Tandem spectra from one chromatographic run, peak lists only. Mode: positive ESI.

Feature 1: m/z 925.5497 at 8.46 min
539.241 (15),
542.224 (32),
597.245 (15),
627.257 (33),
628.266 (34),
629.266 (18),
683.283 (24),
907.540 (29),
908.540 (26),
925.550 (100)

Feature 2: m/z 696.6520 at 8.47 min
311.284 (100),
312.287 (21),
693.567 (17),
694.578 (7),
696.652 (19)

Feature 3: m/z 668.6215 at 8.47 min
283.251 (100),
284.255 (27),
311.283 (89),
312.288 (22),
430.310 (6),
666.529 (13),
666.601 (7),
668.618 (31)

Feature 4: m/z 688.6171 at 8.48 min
105.041 (7),
330.312 (8),
359.023 (10),
360.025 (9),
685.538 (5),
685.607 (9),
686.438 (6),
686.592 (9),
686.634 (11),
688.620 (100)

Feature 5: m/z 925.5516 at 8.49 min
527.201 (18),
542.225 (31),
597.244 (17),
627.252 (25),
628.265 (40),
683.287 (36),
684.292 (17),
907.538 (29),
908.540 (26),
925.548 (100)

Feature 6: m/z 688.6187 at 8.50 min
149.021 (5),
167.036 (5),
357.054 (5),
361.027 (6),
685.429 (9),
686.451 (9),
686.543 (7),
686.600 (10),
688.619 (100)

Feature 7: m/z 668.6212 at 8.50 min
283.252 (100),
284.256 (18),
285.260 (6),
311.285 (93),
312.289 (23),
666.529 (5),
668.618 (35)

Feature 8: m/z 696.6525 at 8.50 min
311.285 (100),
312.287 (22),
313.292 (4),
693.560 (19),
694.564 (10),
696.650 (27)

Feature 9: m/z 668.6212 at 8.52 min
158.097 (5),
283.250 (98),
284.253 (24),
311.284 (100),
312.285 (15),
665.535 (9),
666.479 (5),
666.537 (11),
666.617 (9),
668.620 (31)

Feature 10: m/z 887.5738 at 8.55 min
515.241 (2),
539.239 (11),
575.268 (2),
593.271 (3),
609.269 (3),
615.260 (1),
827.548 (3),
828.551 (2),
885.559 (6),
887.573 (100)

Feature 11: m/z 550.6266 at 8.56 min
109.074 (4),
193.064 (5),
290.210 (3),
293.156 (3),
547.373 (4),
548.327 (5),
548.523 (7),
550.628 (100)

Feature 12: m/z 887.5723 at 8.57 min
515.246 (2),
539.240 (7),
575.266 (3),
576.267 (1),
593.276 (2),
609.271 (3),
827.547 (3),
828.554 (2),
885.559 (5),
887.572 (100)

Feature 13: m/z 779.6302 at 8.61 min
276.181 (6),
374.217 (9),
402.280 (6),
403.286 (20),
501.332 (5),
652.528 (20),
653.532 (6),
721.546 (7),
722.538 (4),
779.629 (100)

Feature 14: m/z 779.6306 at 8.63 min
276.181 (10),
374.222 (6),
375.226 (3),
402.280 (3),
403.287 (12),
501.328 (10),
652.528 (21),
653.534 (7),
721.543 (3),
779.631 (100)

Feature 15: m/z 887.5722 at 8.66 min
515.244 (3),
516.247 (1),
539.242 (3),
575.265 (8),
576.267 (4),
593.275 (2),
827.554 (3),
828.555 (2),
885.557 (15),
887.573 (100)

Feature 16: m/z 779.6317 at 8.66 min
276.183 (9),
277.185 (3),
374.220 (7),
403.286 (15),
404.289 (4),
501.326 (6),
502.329 (3),
652.528 (19),
653.531 (8),
779.631 (100)

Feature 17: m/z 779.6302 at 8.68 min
176.051 (3),
276.181 (8),
374.223 (8),
402.278 (4),
403.285 (17),
404.289 (3),
501.326 (11),
652.530 (22),
653.534 (11),
779.629 (100)

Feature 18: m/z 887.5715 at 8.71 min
515.241 (5),
539.241 (3),
575.264 (17),
576.267 (6),
593.275 (3),
827.551 (3),
885.555 (61),
887.571 (100)

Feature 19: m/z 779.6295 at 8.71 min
276.180 (10),
374.222 (9),
402.282 (3),
403.286 (17),
404.289 (3),
501.326 (7),
652.528 (18),
653.531 (9),
654.540 (3),
779.630 (100)

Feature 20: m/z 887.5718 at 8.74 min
515.243 (6),
575.264 (18),
576.269 (7),
827.552 (3),
885.556 (73),
887.571 (100)

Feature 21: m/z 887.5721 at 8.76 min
515.242 (8),
575.265 (25),
576.267 (10),
885.557 (100),
887.570 (78)

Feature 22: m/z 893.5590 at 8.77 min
539.240 (100),
540.244 (38),
541.247 (7),
576.271 (6),
577.271 (8),
615.259 (43),
616.261 (15),
889.578 (28),
890.585 (16),
893.562 (49)

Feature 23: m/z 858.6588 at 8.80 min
210.133 (3),
262.126 (7),
362.183 (3),
381.304 (5),
463.332 (3),
583.386 (2),
616.393 (5),
618.468 (4),
745.571 (2),
858.660 (100)

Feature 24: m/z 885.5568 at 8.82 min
473.229 (2),
515.241 (8),
516.242 (2),
547.268 (2),
575.265 (20),
576.266 (7),
593.276 (2),
825.535 (3),
826.541 (2),
885.556 (100)

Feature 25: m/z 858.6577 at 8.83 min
210.135 (4),
262.130 (9),
362.184 (3),
376.201 (5),
381.302 (3),
503.316 (4),
604.446 (3),
616.396 (10),
855.647 (3),
858.658 (100)

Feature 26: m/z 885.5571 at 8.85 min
515.242 (5),
516.247 (2),
547.269 (1),
575.265 (15),
576.268 (5),
593.278 (1),
825.538 (2),
826.541 (1),
869.559 (2),
885.557 (100)

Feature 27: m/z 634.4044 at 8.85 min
210.133 (17),
225.056 (32),
232.115 (9),
239.072 (8),
352.164 (44),
353.171 (6),
366.181 (9),
479.269 (25),
480.270 (4),
634.404 (100)

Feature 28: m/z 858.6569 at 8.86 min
262.127 (8),
362.186 (5),
376.204 (2),
489.285 (4),
503.303 (2),
504.399 (3),
604.454 (3),
616.392 (4),
618.473 (3),
858.661 (100)

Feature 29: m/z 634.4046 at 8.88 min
210.133 (12),
225.058 (47),
232.115 (10),
239.074 (12),
352.164 (47),
353.166 (9),
366.182 (8),
479.269 (30),
480.269 (7),
634.404 (100)

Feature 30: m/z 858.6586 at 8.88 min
210.131 (5),
262.127 (7),
362.188 (3),
489.292 (3),
504.400 (3),
604.465 (3),
616.395 (5),
731.551 (2),
855.661 (3),
858.658 (100)

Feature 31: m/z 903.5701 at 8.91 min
575.264 (100),
576.268 (50),
591.259 (75),
592.264 (28),
623.284 (40),
627.235 (49),
661.301 (77),
662.303 (29),
901.585 (32),
903.567 (57)

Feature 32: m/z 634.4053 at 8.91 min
210.133 (10),
225.058 (38),
226.060 (5),
239.075 (10),
352.164 (39),
353.166 (8),
366.181 (10),
479.270 (31),
480.272 (7),
634.404 (100)

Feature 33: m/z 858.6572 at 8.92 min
262.126 (9),
263.130 (3),
362.184 (3),
489.285 (3),
503.246 (3),
504.410 (3),
604.450 (2),
616.395 (5),
617.407 (3),
858.659 (100)

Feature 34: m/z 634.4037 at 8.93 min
210.131 (14),
225.057 (58),
232.119 (5),
239.074 (15),
352.165 (44),
353.173 (5),
366.181 (8),
479.272 (24),
480.274 (7),
634.403 (100)

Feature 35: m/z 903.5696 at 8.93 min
575.265 (40),
576.266 (17),
591.259 (100),
592.265 (35),
623.286 (44),
624.290 (21),
627.235 (54),
661.302 (40),
901.584 (35),
903.569 (42)

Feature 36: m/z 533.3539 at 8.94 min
123.016 (4),
263.147 (49),
264.152 (8),
390.255 (100),
391.257 (27),
530.355 (4),
531.378 (11)

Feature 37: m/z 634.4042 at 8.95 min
210.132 (15),
225.057 (42),
226.060 (5),
232.113 (6),
239.075 (10),
352.165 (47),
353.166 (8),
366.181 (9),
479.270 (25),
634.404 (100)

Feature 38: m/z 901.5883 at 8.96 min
563.265 (19),
575.262 (25),
591.260 (100),
592.262 (42),
623.286 (52),
627.235 (45),
869.562 (19),
898.691 (76),
899.691 (37),
901.586 (52)

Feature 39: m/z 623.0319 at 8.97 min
331.942 (17),
393.965 (21),
413.972 (14),
415.966 (15),
455.988 (24),
477.986 (37),
540.004 (88),
558.016 (25),
620.392 (14),
623.030 (100)

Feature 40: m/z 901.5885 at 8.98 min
563.268 (20),
591.259 (98),
592.263 (44),
623.288 (57),
624.291 (24),
627.237 (51),
628.243 (17),
898.691 (100),
899.695 (67),
901.586 (32)

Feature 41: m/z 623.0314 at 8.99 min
351.952 (11),
393.962 (18),
415.969 (15),
475.987 (14),
477.986 (30),
540.005 (74),
541.009 (16),
558.017 (32),
620.394 (12),
623.031 (100)

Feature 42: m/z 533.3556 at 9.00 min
168.080 (5),
263.148 (49),
264.153 (10),
390.255 (100),
391.255 (23),
392.260 (6),
406.252 (5),
531.345 (6),
531.387 (11),
533.360 (5)

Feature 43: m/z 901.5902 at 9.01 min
591.260 (54),
592.263 (20),
623.287 (33),
624.289 (13),
626.230 (14),
627.235 (32),
628.238 (12),
898.691 (100),
899.691 (58),
901.587 (24)

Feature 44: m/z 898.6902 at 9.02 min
540.242 (17),
541.234 (16),
542.227 (8),
563.265 (9),
591.260 (39),
592.264 (11),
623.285 (22),
895.559 (12),
896.540 (8),
898.691 (100)

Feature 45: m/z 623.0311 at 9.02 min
331.941 (13),
413.973 (14),
415.967 (17),
455.981 (19),
475.989 (15),
477.984 (30),
540.003 (91),
558.015 (27),
620.563 (11),
623.034 (100)

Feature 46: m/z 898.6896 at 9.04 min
262.129 (6),
539.238 (6),
540.243 (11),
541.221 (16),
542.224 (7),
591.260 (20),
617.236 (6),
623.289 (9),
895.550 (13),
898.688 (100)

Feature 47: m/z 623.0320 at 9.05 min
393.964 (16),
415.966 (16),
455.985 (14),
475.990 (16),
477.985 (34),
540.004 (100),
558.014 (42),
620.572 (14),
620.622 (10),
623.033 (99)

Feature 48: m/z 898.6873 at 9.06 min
540.241 (10),
541.223 (13),
542.221 (9),
563.261 (5),
591.265 (11),
602.381 (6),
617.239 (6),
623.286 (9),
895.554 (9),
898.689 (100)

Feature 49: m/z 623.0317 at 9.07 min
373.957 (11),
393.962 (17),
413.972 (16),
455.983 (20),
475.991 (22),
477.983 (37),
540.005 (100),
541.006 (15),
558.014 (31),
623.032 (100)

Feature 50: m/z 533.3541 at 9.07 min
263.148 (46),
264.151 (15),
390.256 (100),
391.257 (28),
530.345 (5),
530.544 (4),
531.298 (4),
531.350 (5),
531.391 (8)

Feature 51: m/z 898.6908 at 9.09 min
540.253 (6),
541.221 (20),
542.224 (8),
591.258 (7),
602.374 (6),
617.235 (6),
623.288 (6),
886.564 (6),
895.553 (7),
898.688 (100)

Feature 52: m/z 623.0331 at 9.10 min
393.966 (20),
413.970 (13),
415.967 (12),
455.983 (13),
475.989 (16),
477.989 (21),
540.003 (76),
541.006 (11),
558.014 (21),
623.031 (100)

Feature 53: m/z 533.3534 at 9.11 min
263.147 (50),
264.155 (8),
390.256 (100),
391.257 (24),
531.345 (7),
531.380 (9),
531.421 (6),
531.467 (5),
533.352 (7)

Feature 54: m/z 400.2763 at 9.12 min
123.015 (3),
206.096 (4),
283.245 (3),
311.285 (3),
364.314 (17),
400.275 (100)

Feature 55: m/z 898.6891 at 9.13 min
262.127 (4),
536.239 (4),
541.219 (17),
542.223 (5),
607.253 (4),
617.241 (3),
886.564 (7),
895.545 (4),
896.540 (3),
898.690 (100)

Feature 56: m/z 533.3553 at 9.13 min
123.014 (5),
263.149 (51),
390.255 (100),
391.257 (40),
392.265 (7),
530.491 (7),
531.379 (14),
531.468 (5),
533.358 (5)

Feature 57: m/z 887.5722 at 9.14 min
210.131 (8),
531.237 (13),
575.265 (16),
576.273 (9),
591.258 (20),
608.260 (15),
609.269 (49),
610.270 (17),
885.555 (100),
887.570 (78)

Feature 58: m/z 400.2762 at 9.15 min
100.084 (3),
197.059 (3),
364.313 (16),
365.320 (3),
400.276 (100)

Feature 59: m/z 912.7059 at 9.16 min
262.127 (8),
555.235 (3),
607.251 (2),
616.399 (3),
631.246 (3),
658.505 (2),
909.531 (5),
910.559 (5),
910.683 (4),
912.707 (100)

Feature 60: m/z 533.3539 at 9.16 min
263.147 (48),
264.154 (7),
390.254 (100),
391.260 (25),
406.247 (4),
531.315 (7),
531.386 (12)

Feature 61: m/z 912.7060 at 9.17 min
262.127 (5),
489.287 (3),
607.254 (2),
616.396 (3),
617.396 (3),
631.246 (3),
909.546 (5),
910.555 (3),
910.688 (3),
912.706 (100)

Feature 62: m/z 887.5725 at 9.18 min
210.131 (15),
531.238 (13),
575.264 (23),
591.260 (17),
592.263 (12),
608.263 (15),
609.271 (50),
610.274 (18),
885.555 (100),
887.569 (80)

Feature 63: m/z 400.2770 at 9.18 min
123.015 (2),
311.285 (3),
364.314 (13),
365.316 (5),
400.276 (100)

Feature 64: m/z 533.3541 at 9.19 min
263.148 (58),
264.151 (10),
390.254 (100),
391.259 (26),
406.248 (5),
531.338 (7),
531.384 (8)

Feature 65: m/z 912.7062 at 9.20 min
210.128 (2),
262.128 (8),
362.187 (4),
376.205 (2),
489.292 (3),
616.393 (4),
631.251 (3),
909.554 (4),
910.694 (3),
912.704 (100)

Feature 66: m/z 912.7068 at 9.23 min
262.129 (8),
263.131 (2),
489.290 (2),
616.391 (5),
658.501 (2),
785.604 (1),
909.547 (2),
910.553 (2),
910.694 (2),
912.706 (100)

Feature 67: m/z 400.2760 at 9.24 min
364.315 (18),
400.276 (100)

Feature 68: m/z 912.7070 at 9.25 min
262.126 (8),
362.183 (2),
489.292 (2),
503.305 (1),
558.450 (2),
616.394 (5),
617.396 (2),
658.499 (2),
910.694 (2),
912.706 (100)

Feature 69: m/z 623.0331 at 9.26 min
331.944 (12),
393.965 (19),
413.972 (10),
415.965 (9),
455.982 (20),
475.991 (22),
477.986 (30),
540.004 (83),
558.016 (27),
623.031 (100)

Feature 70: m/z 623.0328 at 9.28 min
331.946 (13),
393.964 (20),
413.973 (16),
415.967 (14),
455.984 (18),
475.991 (20),
477.984 (35),
540.004 (93),
558.016 (31),
623.032 (100)

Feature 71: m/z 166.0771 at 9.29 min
83.029 (10),
84.014 (5),
107.032 (14),
123.067 (8),
124.061 (100),
125.057 (11)

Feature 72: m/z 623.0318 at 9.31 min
331.945 (13),
393.964 (22),
413.969 (14),
415.967 (14),
455.984 (19),
475.990 (21),
477.986 (37),
540.004 (95),
558.016 (29),
623.031 (100)

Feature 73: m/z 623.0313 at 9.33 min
393.964 (23),
413.970 (13),
415.967 (14),
455.982 (14),
475.990 (19),
477.986 (35),
540.004 (94),
541.006 (11),
558.015 (28),
623.032 (100)

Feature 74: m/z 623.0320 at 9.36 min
331.943 (11),
393.965 (22),
413.970 (16),
415.966 (13),
455.983 (18),
475.989 (23),
477.986 (39),
540.004 (97),
558.015 (40),
623.032 (100)

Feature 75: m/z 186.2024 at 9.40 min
74.063 (13),
147.049 (7),
186.202 (100)

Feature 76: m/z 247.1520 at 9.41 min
107.032 (7),
123.054 (7),
124.061 (100),
125.062 (12),
148.064 (11),
165.091 (5)

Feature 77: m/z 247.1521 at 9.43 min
83.027 (4),
107.032 (10),
124.061 (100),
125.064 (6),
148.064 (22),
163.074 (4),
165.092 (8)

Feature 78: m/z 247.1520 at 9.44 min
107.032 (9),
124.060 (100),
125.064 (9),
148.063 (22),
149.064 (5),
165.091 (12)

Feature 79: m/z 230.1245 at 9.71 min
102.929 (7),
107.032 (16),
116.925 (11),
118.940 (15),
124.061 (47),
148.062 (13),
149.059 (32),
189.093 (9),
213.094 (9),
230.124 (100)

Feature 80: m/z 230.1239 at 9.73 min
107.031 (19),
116.926 (10),
118.941 (22),
120.940 (9),
124.061 (53),
128.938 (8),
148.065 (17),
149.058 (17),
172.065 (6),
230.124 (100)

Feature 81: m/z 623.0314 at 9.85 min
331.944 (10),
393.964 (19),
413.971 (12),
415.966 (12),
455.982 (19),
475.990 (20),
477.986 (35),
540.004 (89),
558.015 (31),
623.031 (100)

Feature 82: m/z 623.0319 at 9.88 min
331.943 (11),
393.964 (24),
413.971 (13),
415.967 (15),
455.983 (23),
475.990 (21),
477.986 (38),
540.004 (95),
558.015 (30),
623.032 (100)

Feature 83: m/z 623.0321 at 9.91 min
331.945 (10),
393.965 (21),
413.971 (13),
415.967 (12),
455.983 (16),
475.989 (20),
477.986 (34),
540.004 (93),
558.015 (26),
623.032 (100)

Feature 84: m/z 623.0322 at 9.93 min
331.944 (11),
393.963 (19),
413.972 (12),
415.966 (12),
455.983 (16),
475.990 (19),
477.986 (34),
540.004 (87),
558.015 (28),
623.032 (100)

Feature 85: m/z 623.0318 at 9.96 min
331.944 (13),
393.964 (22),
413.971 (14),
415.967 (14),
455.984 (21),
475.990 (22),
477.986 (39),
540.004 (93),
558.016 (34),
623.032 (100)

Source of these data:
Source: Moorena bouillonii
Mass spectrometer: impact HD
Sample: shrimp association: shrimp; extract: dichloromethane-methanol (2:1); material: cyanobacterial biomass; setting: Guam; latitude and longitude as deposited: 13.65 N, 144.85 E
Study: Moorena bouillonii extracts
Repository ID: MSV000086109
